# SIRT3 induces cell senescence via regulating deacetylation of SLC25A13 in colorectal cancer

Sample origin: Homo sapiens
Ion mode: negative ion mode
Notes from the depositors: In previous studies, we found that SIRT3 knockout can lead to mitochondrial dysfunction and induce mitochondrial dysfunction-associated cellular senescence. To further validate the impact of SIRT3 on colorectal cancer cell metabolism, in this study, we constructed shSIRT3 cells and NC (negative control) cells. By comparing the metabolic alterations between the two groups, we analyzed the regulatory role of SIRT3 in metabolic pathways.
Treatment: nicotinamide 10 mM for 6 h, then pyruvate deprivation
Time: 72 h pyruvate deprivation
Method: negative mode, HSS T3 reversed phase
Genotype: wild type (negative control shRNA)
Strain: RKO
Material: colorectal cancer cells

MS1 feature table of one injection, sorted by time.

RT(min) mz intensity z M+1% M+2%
1.36 217.9903 3.4e5 - - -
1.36 289.0165 3.2e5 - - -
1.36 376.0457 3.0e5 - - -
1.36 187.8719 2.9e5 - - -
1.36 197.8164 2.7e5 - - -
1.36 170.9424 2.6e5 - - -
1.36 214.9504 2.4e5 - - -
1.36 203.8427 2.3e5 - - -
1.36 231.8618 1.9e5 - - -
1.36 431.0245 1.9e5 - - -
1.36 227.8930 1.6e5 - - -
1.38 197.9008 3.8e5 - - -
1.38 299.0982 2.2e5 - - -
1.38 189.8689 2.1e5 - - -
1.38 163.0230 2.0e5 - - -
1.38 259.8749 1.9e5 - - -
1.38 154.9171 1.7e5 - - -
1.38 210.9609 1.7e5 - - -
1.38 96.9711 1.6e5 - - -
1.38 295.8518 1.6e5 - - -
1.39 368.9977 8.0e5 - - -
1.39 273.8260 5.4e5 - - -
1.39 380.0015 5.0e5 - - -
1.39 181.9454 4.4e5 - - -
1.39 207.9295 3.7e5 - - -
1.39 420.0200 3.2e5 - - -
1.39 180.8979 2.0e5 - - -
1.39 277.8198 1.9e5 - - -
1.39 442.0015 1.7e5 - - -
1.39 157.0852 1.6e5 - - -
1.39 232.9431 1.5e5 - - -
1.41 429.0561 8.2e5 - - -
1.41 275.8228 6.4e5 - - -
1.41 235.9247 3.5e5 - - -
1.41 246.9768 3.4e5 - - -
1.41 257.0055 3.4e5 - - -
1.41 180.9713 2.1e5 - - -
1.41 365.9316 1.8e5 - - -
1.41 309.9803 1.7e5 - - -
1.41 217.0815 1.6e5 - - -
1.42 211.8924 3.1e5 - - -
1.42 278.9091 2.1e5 - - -
1.42 399.0446 1.9e5 - - -
1.42 136.9626 1.9e5 - - -
1.42 323.9618 1.8e5 - - -
1.44 226.9770 1.7e6 - - -
1.44 247.0923 9.8e5 - - -
1.44 124.8893 5.2e5 - - -
1.44 121.9421 3.8e5 - - -
1.44 125.8712 3.3e5 - - -
1.44 248.9590 3.1e5 - - -
1.44 266.9407 2.7e5 - - -
1.44 276.9121 2.0e5 - - -
1.44 159.9634 1.7e5 - - -
1.45 132.8659 5.6e5 - - -
1.45 244.0215 3.9e5 - - -
1.45 201.0001 2.2e5 - - -
1.45 269.0743 1.9e5 - - -
1.45 209.0651 1.8e5 - - -
1.47 157.8611 1.3e6 - - -
1.47 251.8617 6.4e5 - - -
1.47 231.0220 3.4e5 - - -
1.47 272.9067 3.3e5 - - -
1.47 186.9632 3.0e5 - - -
1.47 243.0973 2.4e5 - - -
1.47 305.0190 2.4e5 - - -
1.47 141.9107 2.1e5 - - -
1.47 245.0263 1.8e5 - - -
1.47 98.9540 1.7e5 - - -
1.47 216.9661 1.6e5 - - -
1.47 131.0694 1.5e5 - - -
1.47 278.9874 1.5e5 - - -
1.49 134.0453 1.7e6 - - -
1.49 122.8922 1.3e6 - - -
1.49 380.0136 1.0e6 - - -
1.49 119.9450 9.7e5 - - -
1.49 258.0585 6.5e5 - - -
1.49 249.8646 6.5e5 - - -
1.49 312.0937 4.6e5 - - -
1.49 258.9956 4.4e5 - - -
1.49 166.0161 3.7e5 - - -
1.49 204.9400 3.7e5 - - -
1.49 270.9096 3.6e5 - - -
1.49 128.9577 2.8e5 - - -
1.49 162.9551 2.5e5 - - -
1.49 125.0225 2.3e5 - - -
1.49 110.9680 2.1e5 - - -
1.49 253.8587 2.0e5 - - -
1.49 154.0491 1.9e5 - - -
1.49 307.0787 1.8e5 - - -
1.49 169.8976 1.7e5 - - -
1.49 312.9485 1.6e5 - - -
1.50 89.0193 1.7e6 - - -
1.50 200.9636 7.5e5 - - -
1.50 89.0179 6.9e5 - - -
1.50 116.0698 6.4e5 - - -
1.50 214.9689 5.2e5 - - -
1.50 387.1156 4.2e5 - - -
1.50 89.0166 3.7e5 - - -
1.50 275.8882 2.4e5 - - -
